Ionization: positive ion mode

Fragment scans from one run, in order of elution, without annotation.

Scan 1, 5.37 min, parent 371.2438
• 83.047 <48>
• 97.100 <63>
• 109.102 <36>
• 127.107 <61>
• 129.055 <36>
• 171.099 <62>
• 189.115 <49>
• 227.122 <102>
• 241.090 <40>
• 247.082 <56>
• 250.139 <59>
• 335.828 <54>
• 338.122 <40>
• 354.288 <48>
• 362.191 <41>
• 369.222 <86>
• 369.264 <71>
• 371.244 <1000>

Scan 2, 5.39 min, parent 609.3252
• 95.087 <78>
• 109.062 <59>
• 135.116 <98>
• 151.110 <45>
• 159.075 <52>
• 195.099 <62>
• 233.082 <49>
• 261.149 <55>
• 293.206 <52>
• 321.243 <53>
• 421.223 <99>
• 437.220 <61>
• 606.336 <65>
• 606.403 <67>
• 606.857 <74>
• 607.313 <133>
• 607.386 <132>
• 609.328 <1000>

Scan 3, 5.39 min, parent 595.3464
• 89.057 <129>
• 99.079 <105>
• 209.147 <126>
• 215.129 <185>
• 267.116 <102>
• 275.127 <227>
• 337.244 <98>
• 409.211 <166>
• 483.226 <102>
• 577.382 <105>
• 591.839 <129>
• 592.317 <192>
• 592.362 <214>
• 592.861 <255>
• 592.988 <126>
• 593.331 <621>
• 593.370 <390>
• 595.342 <1000>

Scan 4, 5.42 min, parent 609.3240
• 99.080 <37>
• 125.095 <36>
• 161.128 <39>
• 227.126 <43>
• 369.239 <44>
• 399.234 <45>
• 416.368 <38>
• 421.218 <92>
• 427.355 <38>
• 437.214 <49>
• 441.249 <34>
• 591.320 <41>
• 593.324 <38>
• 602.365 <38>
• 606.338 <60>
• 607.345 <113>
• 607.371 <107>
• 609.326 <1000>

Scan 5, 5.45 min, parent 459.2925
• 125.099 <46>
• 133.103 <42>
• 147.115 <81>
• 149.097 <42>
• 149.129 <54>
• 151.112 <76>
• 169.091 <42>
• 231.137 <43>
• 299.127 <44>
• 309.207 <51>
• 362.239 <48>
• 374.192 <50>
• 439.217 <54>
• 441.311 <68>
• 456.269 <44>
• 457.262 <93>
• 457.330 <64>
• 459.293 <1000>

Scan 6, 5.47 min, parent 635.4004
• 83.085 <71>
• 89.058 <90>
• 177.114 <97>
• 215.143 <56>
• 253.143 <55>
• 323.258 <85>
• 352.151 <44>
• 374.203 <47>
• 415.234 <61>
• 435.239 <59>
• 615.353 <63>
• 632.350 <185>
• 632.462 <64>
• 632.876 <50>
• 633.377 <507>
• 633.471 <62>
• 633.886 <77>
• 635.394 <1000>

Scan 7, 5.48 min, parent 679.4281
• 97.099 <59>
• 133.073 <66>
• 171.104 <68>
• 184.075 <147>
• 335.231 <78>
• 365.231 <62>
• 367.238 <97>
• 489.336 <59>
• 526.294 <81>
• 605.362 <72>
• 675.901 <84>
• 676.397 <238>
• 676.907 <66>
• 677.406 <740>
• 677.493 <67>
• 677.725 <68>
• 677.883 <85>
• 679.423 <1000>

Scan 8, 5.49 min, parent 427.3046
• 99.042 <101>
• 121.067 <98>
• 133.100 <128>
• 138.130 <101>
• 175.155 <119>
• 178.140 <116>
• 199.086 <122>
• 205.125 <113>
• 256.169 <101>
• 275.203 <119>
• 285.123 <101>
• 325.168 <101>
• 331.155 <104>
• 407.270 <136>
• 425.230 <178>
• 425.268 <166>
• 425.298 <134>
• 427.304 <1000>

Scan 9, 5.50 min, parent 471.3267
• 135.086 <46>
• 161.132 <45>
• 189.157 <59>
• 205.121 <39>
• 245.189 <39>
• 251.141 <44>
• 317.211 <36>
• 319.229 <45>
• 340.171 <36>
• 355.237 <42>
• 363.211 <40>
• 426.296 <43>
• 431.242 <39>
• 468.311 <46>
• 468.797 <39>
• 469.310 <279>
• 469.353 <39>
• 471.328 <1000>

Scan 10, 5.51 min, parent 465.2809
• 122.100 <51>
• 124.078 <53>
• 157.088 <43>
• 163.153 <51>
• 165.129 <53>
• 240.115 <80>
• 251.135 <64>
• 293.226 <46>
• 317.202 <67>
• 325.277 <102>
• 333.197 <72>
• 337.195 <46>
• 358.219 <48>
• 400.728 <49>
• 441.735 <45>
• 463.263 <57>
• 463.293 <104>
• 465.281 <1000>

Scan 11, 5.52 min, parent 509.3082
• 81.073 <39>
• 133.083 <53>
• 171.120 <83>
• 195.120 <45>
• 199.144 <46>
• 244.153 <45>
• 291.203 <43>
• 321.249 <38>
• 325.268 <107>
• 333.231 <43>
• 337.227 <38>
• 369.247 <43>
• 399.195 <50>
• 475.382 <53>
• 493.313 <45>
• 504.502 <42>
• 507.304 <122>
• 509.306 <1000>

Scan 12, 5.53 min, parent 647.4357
• 89.057 <37>
• 125.095 <35>
• 133.089 <44>
• 167.104 <43>
• 215.126 <93>
• 259.166 <48>
• 321.239 <36>
• 351.215 <48>
• 403.240 <37>
• 609.401 <43>
• 610.438 <38>
• 615.273 <39>
• 627.396 <35>
• 629.444 <50>
• 644.407 <118>
• 645.413 <310>
• 645.872 <71>
• 647.437 <1000>

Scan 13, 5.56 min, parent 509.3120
• 95.084 <44>
• 125.096 <54>
• 141.091 <50>
• 153.050 <39>
• 153.091 <41>
• 267.087 <44>
• 280.235 <40>
• 293.207 <68>
• 357.152 <43>
• 392.204 <42>
• 433.702 <40>
• 444.269 <49>
• 457.350 <50>
• 473.377 <47>
• 475.380 <41>
• 506.315 <43>
• 507.281 <63>
• 509.309 <1000>

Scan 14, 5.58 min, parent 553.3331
• 83.050 <61>
• 89.060 <69>
• 133.082 <45>
• 149.127 <60>
• 241.152 <68>
• 261.216 <67>
• 305.240 <86>
• 306.267 <47>
• 323.247 <43>
• 324.249 <56>
• 396.232 <48>
• 401.169 <52>
• 466.776 <59>
• 515.337 <54>
• 534.317 <56>
• 550.335 <183>
• 551.301 <202>
• 553.333 <1000>

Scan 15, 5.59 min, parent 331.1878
• 97.064 <173>
• 112.006 <101>
• 125.092 <86>
• 127.113 <74>
• 131.089 <82>
• 139.086 <74>
• 155.091 <89>
• 174.074 <79>
• 182.069 <103>
• 197.135 <86>
• 198.057 <77>
• 206.097 <77>
• 226.112 <74>
• 239.244 <82>
• 259.240 <72>
• 286.196 <77>
• 311.101 <74>
• 331.191 <1000>

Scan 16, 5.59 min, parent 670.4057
• 89.061 <316>
• 109.102 <155>
• 123.115 <168>
• 175.078 <145>
• 211.095 <145>
• 213.128 <171>
• 243.213 <171>
• 267.174 <223>
• 323.198 <161>
• 347.209 <197>
• 373.229 <168>
• 658.414 <161>
• 666.906 <261>
• 667.379 <571>
• 667.891 <177>
• 668.385 <313>
• 668.874 <329>
• 670.399 <1000>

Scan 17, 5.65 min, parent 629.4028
• 89.060 <180>
• 133.087 <73>
• 157.098 <65>
• 177.119 <87>
• 215.127 <90>
• 243.173 <102>
• 293.211 <76>
• 307.262 <81>
• 399.238 <77>
• 595.343 <68>
• 611.360 <87>
• 625.867 <111>
• 626.367 <402>
• 626.874 <262>
• 627.314 <91>
• 627.377 <1000>
• 627.879 <380>
• 629.403 <137>

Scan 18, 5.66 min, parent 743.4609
• 89.060 <313>
• 133.084 <470>
• 215.128 <287>
• 227.130 <600>
• 227.200 <1000>
• 397.214 <253>
• 415.231 <790>
• 455.274 <240>
• 483.364 <287>
• 537.331 <263>
• 569.325 <297>
• 607.355 <293>
• 707.435 <427>
• 723.426 <497>
• 740.435 <770>
• 740.955 <243>
• 741.439 <867>
• 741.941 <400>

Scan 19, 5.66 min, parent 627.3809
• 123.115 <81>
• 133.086 <203>
• 177.114 <87>
• 181.128 <99>
• 215.125 <89>
• 227.202 <147>
• 233.071 <100>
• 245.227 <95>
• 307.265 <141>
• 321.241 <97>
• 567.328 <77>
• 624.031 <495>
• 624.360 <223>
• 625.048 <138>
• 625.371 <398>
• 625.421 <139>
• 625.872 <125>
• 627.384 <1000>

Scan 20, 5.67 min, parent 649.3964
• 89.060 <127>
• 133.084 <98>
• 199.138 <84>
• 215.126 <136>
• 225.125 <87>
• 249.106 <78>
• 307.263 <337>
• 321.196 <114>
• 493.247 <93>
• 629.396 <219>
• 646.383 <255>
• 646.850 <122>
• 646.895 <265>
• 647.336 <208>
• 647.382 <457>
• 647.430 <384>
• 647.883 <288>
• 649.397 <1000>

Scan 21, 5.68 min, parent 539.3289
• 107.085 <175>
• 123.079 <166>
• 123.118 <97>
• 133.085 <258>
• 145.084 <99>
• 161.125 <121>
• 173.134 <99>
• 177.127 <140>
• 239.149 <99>
• 263.237 <111>
• 307.259 <210>
• 497.203 <102>
• 515.229 <123>
• 525.330 <109>
• 536.320 <225>
• 537.316 <241>
• 537.824 <189>
• 539.329 <1000>

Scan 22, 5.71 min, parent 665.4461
• 89.060 <65>
• 133.087 <120>
• 149.094 <43>
• 177.112 <44>
• 184.073 <45>
• 189.117 <49>
• 215.131 <65>
• 227.126 <43>
• 277.221 <72>
• 307.259 <110>
• 308.265 <59>
• 321.243 <66>
• 662.381 <51>
• 663.336 <225>
• 663.401 <101>
• 663.427 <108>
• 663.915 <45>
• 665.444 <1000>

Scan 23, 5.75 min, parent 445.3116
• 95.081 <70>
• 123.007 <44>
• 127.110 <44>
• 133.090 <58>
• 134.086 <46>
• 137.128 <44>
• 149.100 <52>
• 159.074 <47>
• 165.041 <48>
• 184.038 <40>
• 188.160 <40>
• 202.960 <174>
• 220.973 <305>
• 333.096 <96>
• 393.345 <44>
• 443.243 <56>
• 443.289 <59>
• 445.312 <1000>

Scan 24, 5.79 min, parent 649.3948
• 81.068 <45>
• 89.061 <71>
• 133.089 <90>
• 177.093 <45>
• 177.112 <47>
• 215.128 <44>
• 307.262 <230>
• 308.268 <98>
• 629.404 <122>
• 629.903 <68>
• 630.412 <57>
• 645.883 <46>
• 646.394 <276>
• 646.901 <132>
• 647.373 <338>
• 647.424 <171>
• 647.882 <78>
• 649.395 <1000>

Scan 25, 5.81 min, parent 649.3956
• 89.057 <51>
• 109.107 <56>
• 121.098 <72>
• 215.126 <54>
• 233.068 <49>
• 279.228 <56>
• 307.264 <276>
• 344.128 <49>
• 418.265 <52>
• 629.416 <142>
• 637.384 <59>
• 645.876 <77>
• 646.392 <230>
• 646.883 <153>
• 647.374 <374>
• 647.431 <245>
• 647.892 <126>
• 649.395 <1000>

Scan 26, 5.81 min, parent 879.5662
• 89.060 <41>
• 133.085 <26>
• 167.108 <26>
• 184.074 <31>
• 237.141 <29>
• 307.258 <52>
• 308.271 <30>
• 349.198 <27>
• 781.529 <51>
• 782.536 <54>
• 862.530 <24>
• 875.546 <55>
• 875.613 <26>
• 876.033 <27>
• 876.491 <59>
• 877.462 <59>
• 877.541 <80>
• 879.565 <1000>

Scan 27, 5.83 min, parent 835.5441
• 133.087 <39>
• 145.088 <51>
• 173.127 <49>
• 184.072 <36>
• 191.104 <50>
• 215.130 <51>
• 275.203 <36>
• 353.162 <35>
• 537.287 <37>
• 737.505 <109>
• 738.506 <40>
• 749.428 <35>
• 831.506 <75>
• 832.501 <84>
• 833.419 <46>
• 833.473 <147>
• 833.974 <36>
• 835.534 <1000>

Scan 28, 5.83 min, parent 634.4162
• 89.061 <42>
• 142.084 <216>
• 143.091 <44>
• 154.087 <284>
• 155.091 <38>
• 215.131 <45>
• 424.338 <68>
• 436.339 <40>
• 454.352 <1000>
• 455.356 <288>
• 456.347 <38>
• 472.364 <277>
• 616.421 <83>
• 617.402 <70>
• 631.386 <133>
• 631.865 <45>
• 632.359 <110>
• 632.413 <81>

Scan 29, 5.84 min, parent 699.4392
• 101.061 <162>
• 125.095 <112>
• 171.100 <118>
• 199.126 <138>
• 215.128 <353>
• 323.258 <96>
• 337.236 <138>
• 373.227 <118>
• 436.243 <103>
• 605.425 <121>
• 679.405 <99>
• 679.943 <103>
• 696.432 <154>
• 697.390 <353>
• 697.417 <379>
• 697.448 <393>
• 697.901 <134>
• 699.439 <1000>

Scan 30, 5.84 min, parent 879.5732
• 133.085 <70>
• 171.103 <35>
• 177.108 <32>
• 199.134 <70>
• 215.129 <61>
• 277.216 <35>
• 303.184 <33>
• 557.282 <35>
• 569.268 <35>
• 781.529 <94>
• 782.529 <38>
• 875.484 <35>
• 875.567 <77>
• 876.036 <36>
• 876.462 <48>
• 876.543 <94>
• 877.554 <248>
• 879.564 <1000>

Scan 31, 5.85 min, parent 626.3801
• 125.095 <34>
• 228.904 <40>
• 263.077 <27>
• 289.938 <32>
• 290.937 <33>
• 307.254 <30>
• 416.973 <28>
• 540.005 <33>
• 541.012 <61>
• 559.014 <42>
• 622.031 <84>
• 623.033 <1000>
• 623.365 <52>
• 623.426 <28>
• 624.034 <270>
• 624.373 <50>
• 624.873 <28>
• 626.378 <125>

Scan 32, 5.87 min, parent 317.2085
• 79.054 <83>
• 106.082 <59>
• 109.101 <67>
• 117.091 <59>
• 120.085 <72>
• 126.097 <64>
• 136.112 <61>
• 137.097 <75>
• 201.142 <61>
• 203.068 <64>
• 229.028 <61>
• 246.138 <80>
• 256.229 <64>
• 257.204 <64>
• 271.208 <80>
• 298.150 <75>
• 299.234 <61>
• 317.210 <1000>

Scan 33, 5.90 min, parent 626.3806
• 95.085 <32>
• 133.087 <40>
• 245.940 <33>
• 311.941 <43>
• 323.255 <93>
• 324.262 <45>
• 393.966 <42>
• 476.991 <31>
• 540.997 <40>
• 541.057 <31>
• 559.018 <43>
• 622.026 <92>
• 623.031 <1000>
• 623.367 <77>
• 623.863 <48>
• 624.031 <316>
• 624.377 <49>
• 626.373 <213>

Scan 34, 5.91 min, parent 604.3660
• 89.059 <225>
• 133.084 <108>
• 143.108 <63>
• 173.096 <85>
• 191.112 <80>
• 215.123 <106>
• 279.231 <86>
• 307.262 <146>
• 323.256 <295>
• 324.259 <122>
• 425.339 <138>
• 443.354 <63>
• 588.371 <65>
• 601.351 <268>
• 601.856 <96>
• 602.349 <105>
• 602.393 <188>
• 604.363 <1000>

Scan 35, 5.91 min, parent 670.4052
• 109.099 <132>
• 111.086 <118>
• 131.069 <128>
• 133.086 <191>
• 184.070 <147>
• 199.132 <108>
• 307.261 <353>
• 308.266 <118>
• 323.258 <400>
• 633.418 <120>
• 633.456 <250>
• 667.401 <259>
• 667.885 <177>
• 668.368 <152>
• 668.411 <174>
• 668.495 <164>
• 668.899 <117>
• 670.399 <1000>

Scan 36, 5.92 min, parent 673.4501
• 89.054 <39>
• 133.102 <44>
• 135.119 <28>
• 145.104 <26>
• 199.133 <25>
• 215.127 <41>
• 259.153 <37>
• 307.263 <67>
• 323.262 <28>
• 467.304 <25>
• 624.427 <28>
• 670.399 <334>
• 670.468 <28>
• 670.514 <29>
• 670.905 <295>
• 671.405 <178>
• 671.900 <44>
• 673.451 <1000>

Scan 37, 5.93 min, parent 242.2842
• 85.097 <1000>
• 86.106 <540>
• 125.091 <800>
• 137.094 <460>
• 141.125 <700>
• 161.133 <500>
• 164.944 <340>
• 177.005 <340>
• 198.046 <560>
• 223.093 <540>

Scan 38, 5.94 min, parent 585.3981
• 109.097 <15>
• 133.086 <41>
• 145.089 <16>
• 177.110 <23>
• 183.135 <21>
• 261.222 <15>
• 279.231 <40>
• 307.263 <42>
• 309.183 <21>
• 323.258 <41>
• 324.264 <18>
• 327.219 <18>
• 417.215 <16>
• 582.347 <305>
• 582.849 <176>
• 583.358 <179>
• 583.836 <16>
• 585.398 <1000>

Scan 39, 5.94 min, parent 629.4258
• 133.088 <48>
• 201.158 <31>
• 215.122 <29>
• 307.265 <58>
• 323.260 <110>
• 324.255 <41>
• 331.168 <31>
• 346.274 <28>
• 353.224 <31>
• 423.321 <33>
• 467.343 <29>
• 611.368 <37>
• 612.412 <28>
• 626.375 <661>
• 626.875 <356>
• 627.378 <332>
• 627.879 <104>
• 629.423 <1000>

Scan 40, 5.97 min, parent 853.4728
• 133.084 <90>
• 134.087 <112>
• 215.124 <94>
• 223.135 <130>
• 275.143 <96>
• 307.263 <141>
• 323.263 <256>
• 843.011 <115>
• 849.484 <328>
• 849.549 <946>
• 849.992 <103>
• 850.467 <196>
• 850.554 <713>
• 851.000 <99>
• 851.453 <151>
• 851.505 <234>
• 851.566 <274>
• 853.467 <1000>

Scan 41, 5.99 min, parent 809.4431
• 95.082 <71>
• 133.086 <358>
• 163.113 <75>
• 184.075 <115>
• 185.046 <74>
• 199.128 <127>
• 227.202 <131>
• 307.257 <141>
• 323.256 <131>
• 399.313 <67>
• 805.529 <1000>
• 806.459 <137>
• 806.533 <578>
• 806.996 <102>
• 807.499 <202>
• 807.521 <221>
• 807.580 <76>
• 809.448 <495>

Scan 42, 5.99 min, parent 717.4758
• 131.087 <27>
• 133.087 <51>
• 159.079 <23>
• 199.150 <23>
• 223.167 <20>
• 227.127 <50>
• 279.230 <21>
• 307.258 <63>
• 308.261 <22>
• 351.214 <24>
• 401.222 <32>
• 689.397 <25>
• 699.434 <23>
• 714.423 <110>
• 714.520 <23>
• 714.920 <60>
• 715.420 <133>
• 717.474 <1000>

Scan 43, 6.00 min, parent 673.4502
• 89.058 <25>
• 121.101 <40>
• 133.083 <37>
• 199.133 <29>
• 307.264 <59>
• 309.275 <27>
• 365.197 <27>
• 449.303 <39>
• 467.309 <27>
• 468.301 <27>
• 485.319 <36>
• 670.399 <134>
• 670.906 <61>
• 671.358 <36>
• 671.403 <123>
• 671.862 <25>
• 671.908 <33>
• 673.448 <1000>

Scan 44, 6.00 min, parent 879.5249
• 133.089 <28>
• 193.156 <21>
• 207.100 <26>
• 215.130 <21>
• 227.199 <45>
• 253.145 <21>
• 265.134 <22>
• 301.173 <34>
• 446.249 <25>
• 570.375 <21>
• 699.413 <23>
• 845.618 <22>
• 875.527 <32>
• 876.506 <55>
• 877.070 <22>
• 877.449 <44>
• 877.552 <604>
• 879.532 <1000>

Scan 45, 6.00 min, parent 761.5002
• 133.085 <62>
• 211.131 <35>
• 215.135 <44>
• 225.127 <37>
• 242.280 <43>
• 307.263 <104>
• 308.262 <46>
• 323.261 <36>
• 351.218 <32>
• 407.271 <37>
• 757.445 <47>
• 757.960 <33>
• 758.457 <84>
• 758.927 <41>
• 759.011 <37>
• 759.452 <131>
• 759.959 <70>
• 761.503 <1000>

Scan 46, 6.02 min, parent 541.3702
• 89.058 <15>
• 133.084 <24>
• 135.078 <9>
• 193.118 <10>
• 199.135 <11>
• 227.200 <37>
• 228.206 <12>
• 263.127 <10>
• 263.148 <8>
• 307.261 <36>
• 308.272 <12>
• 323.257 <9>
• 537.322 <9>
• 538.317 <41>
• 538.823 <31>
• 539.353 <104>
• 539.829 <13>
• 541.370 <1000>

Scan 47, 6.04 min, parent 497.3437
• 89.057 <20>
• 133.085 <25>
• 177.112 <24>
• 184.071 <38>
• 221.140 <11>
• 227.127 <17>
• 227.200 <129>
• 228.204 <14>
• 307.258 <31>
• 441.341 <10>
• 479.334 <10>
• 481.359 <11>
• 486.312 <11>
• 494.297 <57>
• 494.792 <22>
• 495.332 <34>
• 495.832 <9>
• 497.344 <1000>

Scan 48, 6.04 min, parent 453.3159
• 89.061 <23>
• 93.068 <19>
• 111.080 <18>
• 121.098 <59>
• 133.087 <57>
• 171.136 <23>
• 183.177 <30>
• 191.176 <23>
• 227.201 <233>
• 228.202 <28>
• 265.161 <22>
• 307.263 <75>
• 416.338 <24>
• 435.325 <21>
• 451.253 <19>
• 451.315 <50>
• 451.377 <22>
• 453.319 <1000>

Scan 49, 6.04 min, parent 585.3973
• 89.059 <32>
• 177.114 <15>
• 199.125 <23>
• 243.236 <16>
• 259.167 <19>
• 279.235 <23>
• 301.148 <22>
• 307.264 <85>
• 323.251 <22>
• 371.222 <19>
• 475.984 <16>
• 558.011 <22>
• 565.379 <17>
• 582.353 <118>
• 582.859 <40>
• 583.360 <118>
• 583.850 <19>
• 585.396 <1000>

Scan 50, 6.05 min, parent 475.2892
• 113.057 <51>
• 133.084 <96>
• 173.098 <54>
• 199.126 <91>
• 201.117 <90>
• 221.181 <52>
• 225.164 <46>
• 227.201 <284>
• 265.045 <47>
• 267.160 <44>
• 328.104 <43>
• 429.330 <73>
• 472.286 <110>
• 472.328 <65>
• 472.786 <54>
• 473.281 <91>
• 473.345 <177>
• 475.287 <1000>

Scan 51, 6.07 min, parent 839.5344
• 89.061 <7>
• 131.066 <8>
• 184.072 <14>
• 199.136 <8>
• 227.181 <15>
• 227.200 <23>
• 228.202 <14>
• 409.291 <8>
• 639.337 <8>
• 818.549 <9>
• 835.494 <32>
• 835.569 <41>
• 836.486 <8>
• 836.599 <22>
• 837.379 <9>
• 837.506 <19>
• 837.545 <21>
• 839.535 <1000>

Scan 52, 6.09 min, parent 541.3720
• 89.058 <8>
• 227.128 <14>
• 235.121 <7>
• 243.126 <7>
• 259.234 <6>
• 307.265 <33>
• 308.268 <8>
• 309.124 <6>
• 325.280 <9>
• 399.211 <7>
• 419.237 <9>
• 507.373 <7>
• 524.300 <7>
• 538.322 <20>
• 538.817 <9>
• 539.350 <114>
• 539.829 <15>
• 541.371 <1000>

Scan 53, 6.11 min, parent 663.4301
• 89.061 <14>
• 121.101 <11>
• 135.073 <12>
• 189.109 <12>
• 228.200 <13>
• 243.127 <15>
• 325.274 <11>
• 463.252 <11>
• 485.275 <16>
• 611.324 <11>
• 652.341 <16>
• 660.386 <27>
• 660.436 <16>
• 660.494 <14>
• 660.858 <14>
• 661.397 <49>
• 661.904 <62>
• 663.430 <1000>

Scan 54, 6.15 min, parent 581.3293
• 125.094 <21>
• 127.111 <28>
• 133.085 <66>
• 171.103 <23>
• 177.113 <22>
• 211.093 <20>
• 245.224 <24>
• 247.211 <25>
• 325.269 <47>
• 343.226 <24>
• 393.227 <132>
• 394.226 <61>
• 437.233 <64>
• 561.380 <21>
• 578.870 <24>
• 579.340 <46>
• 579.404 <23>
• 581.331 <1000>

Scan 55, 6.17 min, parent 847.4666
• 184.073 <71>
• 215.127 <53>
• 245.135 <50>
• 429.176 <52>
• 591.223 <112>
• 659.365 <74>
• 660.381 <53>
• 685.421 <47>
• 843.512 <49>
• 843.584 <43>
• 844.014 <50>
• 844.457 <39>
• 844.516 <77>
• 844.566 <50>
• 845.012 <52>
• 845.484 <99>
• 845.525 <106>
• 847.468 <1000>

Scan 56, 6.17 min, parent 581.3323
• 89.060 <73>
• 97.065 <53>
• 133.085 <90>
• 177.108 <47>
• 227.123 <61>
• 263.139 <46>
• 307.260 <59>
• 323.261 <82>
• 325.271 <65>
• 393.221 <96>
• 432.232 <46>
• 563.390 <77>
• 578.316 <57>
• 578.378 <75>
• 579.303 <52>
• 579.341 <96>
• 579.391 <111>
• 581.330 <1000>

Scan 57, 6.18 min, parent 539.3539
• 89.057 <56>
• 101.057 <35>
• 121.099 <29>
• 133.085 <99>
• 171.097 <24>
• 209.114 <25>
• 221.118 <23>
• 227.197 <32>
• 251.131 <22>
• 307.262 <42>
• 325.262 <33>
• 487.263 <25>
• 521.351 <21>
• 536.302 <52>
• 536.365 <29>
• 537.339 <171>
• 537.834 <26>
• 539.356 <1000>

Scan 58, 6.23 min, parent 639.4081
• 89.061 <15>
• 119.083 <9>
• 133.087 <12>
• 184.070 <15>
• 215.133 <10>
• 221.137 <13>
• 245.225 <8>
• 279.232 <13>
• 287.147 <11>
• 307.266 <15>
• 553.298 <34>
• 619.431 <17>
• 636.356 <14>
• 636.458 <20>
• 637.361 <20>
• 637.403 <25>
• 637.878 <10>
• 639.408 <1000>

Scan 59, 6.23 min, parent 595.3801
• 89.059 <17>
• 99.081 <11>
• 133.085 <20>
• 153.090 <10>
• 177.109 <15>
• 243.115 <10>
• 271.157 <11>
• 297.235 <11>
• 307.262 <38>
• 309.291 <10>
• 325.273 <20>
• 469.238 <12>
• 509.269 <31>
• 510.266 <10>
• 592.339 <11>
• 593.346 <20>
• 593.396 <17>
• 595.381 <1000>

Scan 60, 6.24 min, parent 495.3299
• 86.095 <31>
• 95.082 <15>
• 104.105 <103>
• 105.112 <14>
• 124.997 <25>
• 184.073 <196>
• 185.074 <16>
• 189.088 <15>
• 217.147 <18>
• 279.232 <17>
• 313.275 <18>
• 325.273 <18>
• 478.332 <22>
• 492.294 <26>
• 492.800 <34>
• 493.298 <20>
• 493.330 <37>
• 495.327 <1000>

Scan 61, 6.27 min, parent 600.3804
• 89.060 <83>
• 133.084 <135>
• 177.111 <60>
• 199.122 <23>
• 210.115 <48>
• 221.136 <70>
• 232.124 <21>
• 233.075 <30>
• 243.149 <22>
• 272.202 <21>
• 289.160 <28>
• 567.357 <21>
• 589.879 <22>
• 590.385 <25>
• 597.364 <157>
• 597.892 <102>
• 598.394 <185>
• 600.376 <1000>

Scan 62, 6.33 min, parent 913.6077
• 89.060 <6>
• 909.657 <41>
• 910.657 <19>
• 911.670 <5>
• 913.608 <1000>

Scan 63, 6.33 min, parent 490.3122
• 89.058 <101>
• 133.085 <94>
• 155.099 <21>
• 166.091 <21>
• 177.109 <44>
• 188.106 <30>
• 210.117 <41>
• 221.143 <23>
• 254.142 <20>
• 395.228 <34>
• 479.319 <51>
• 479.823 <36>
• 487.305 <127>
• 487.359 <169>
• 487.801 <74>
• 488.304 <39>
• 488.361 <57>
• 490.310 <1000>

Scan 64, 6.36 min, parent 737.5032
• 734.555 <6>
• 737.502 <1000>

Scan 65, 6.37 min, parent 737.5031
• 733.553 <8>
• 734.556 <10>
• 737.504 <1000>

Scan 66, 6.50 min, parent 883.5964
• 133.087 <6>
• 199.133 <10>
• 277.212 <7>
• 307.259 <6>
• 321.238 <6>
• 509.274 <6>
• 615.346 <6>
• 875.003 <6>
• 879.567 <16>
• 879.642 <27>
• 880.023 <12>
• 880.531 <10>
• 880.633 <10>
• 880.674 <12>
• 881.558 <20>
• 881.651 <7>
• 882.019 <6>
• 883.597 <1000>

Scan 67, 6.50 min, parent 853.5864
• 89.056 <14>
• 140.111 <7>
• 215.130 <10>
• 321.236 <7>
• 509.384 <9>
• 637.411 <7>
• 795.541 <8>
• 814.470 <8>
• 849.552 <117>
• 849.622 <26>
• 850.057 <10>
• 850.555 <97>
• 850.644 <21>
• 851.434 <7>
• 851.555 <67>
• 851.626 <10>
• 852.035 <8>
• 853.587 <1000>

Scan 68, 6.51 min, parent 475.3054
• 85.101 <92>
• 89.057 <151>
• 133.085 <89>
• 144.079 <29>
• 145.102 <29>
• 169.196 <39>
• 177.114 <81>
• 213.223 <34>
• 221.137 <42>
• 257.242 <30>
• 265.160 <30>
• 325.274 <73>
• 437.229 <39>
• 472.315 <56>
• 472.802 <95>
• 473.343 <967>
• 473.788 <28>
• 475.307 <1000>

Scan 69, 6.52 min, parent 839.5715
• 89.059 <11>
• 133.075 <6>
• 184.074 <9>
• 199.134 <6>
• 307.267 <6>
• 615.440 <6>
• 835.502 <10>
• 835.542 <15>
• 835.617 <21>
• 836.530 <8>
• 836.592 <6>
• 836.637 <9>
• 837.469 <8>
• 837.550 <13>
• 839.572 <1000>

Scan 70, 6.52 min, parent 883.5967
• 99.042 <8>
• 127.151 <6>
• 161.119 <6>
• 177.113 <15>
• 215.131 <14>
• 323.246 <6>
• 391.200 <7>
• 415.220 <6>
• 879.560 <10>
• 879.645 <22>
• 880.204 <7>
• 880.536 <7>
• 880.657 <17>
• 881.055 <7>
• 881.496 <12>
• 881.563 <9>
• 881.698 <6>
• 883.597 <1000>

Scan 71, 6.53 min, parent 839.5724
• 131.085 <5>
• 215.127 <5>
• 835.538 <12>
• 835.617 <30>
• 836.018 <5>
• 836.475 <8>
• 836.551 <7>
• 836.616 <14>
• 837.018 <8>
• 837.460 <5>
• 837.543 <9>
• 837.601 <5>
• 837.999 <7>
• 839.572 <1000>

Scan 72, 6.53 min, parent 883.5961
• 133.083 <5>
• 259.151 <8>
• 293.207 <5>
• 323.246 <6>
• 347.233 <5>
• 394.237 <5>
• 481.257 <6>
• 879.545 <15>
• 879.640 <11>
• 880.649 <9>
• 880.702 <7>
• 881.495 <7>
• 881.584 <6>
• 883.597 <1000>

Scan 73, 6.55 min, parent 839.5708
• 177.113 <16>
• 184.075 <12>
• 835.485 <10>
• 835.522 <16>
• 835.619 <20>
• 836.020 <5>
• 836.500 <11>
• 836.547 <8>
• 836.627 <16>
• 837.460 <5>
• 837.558 <13>
• 837.833 <5>
• 839.570 <1000>

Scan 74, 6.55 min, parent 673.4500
• 89.058 <21>
• 133.090 <29>
• 199.114 <15>
• 213.111 <11>
• 221.139 <10>
• 227.131 <11>
• 265.189 <11>
• 307.264 <12>
• 325.274 <14>
• 401.213 <18>
• 485.325 <11>
• 615.291 <11>
• 637.421 <13>
• 655.496 <13>
• 670.891 <11>
• 671.418 <28>
• 671.507 <11>
• 673.451 <1000>
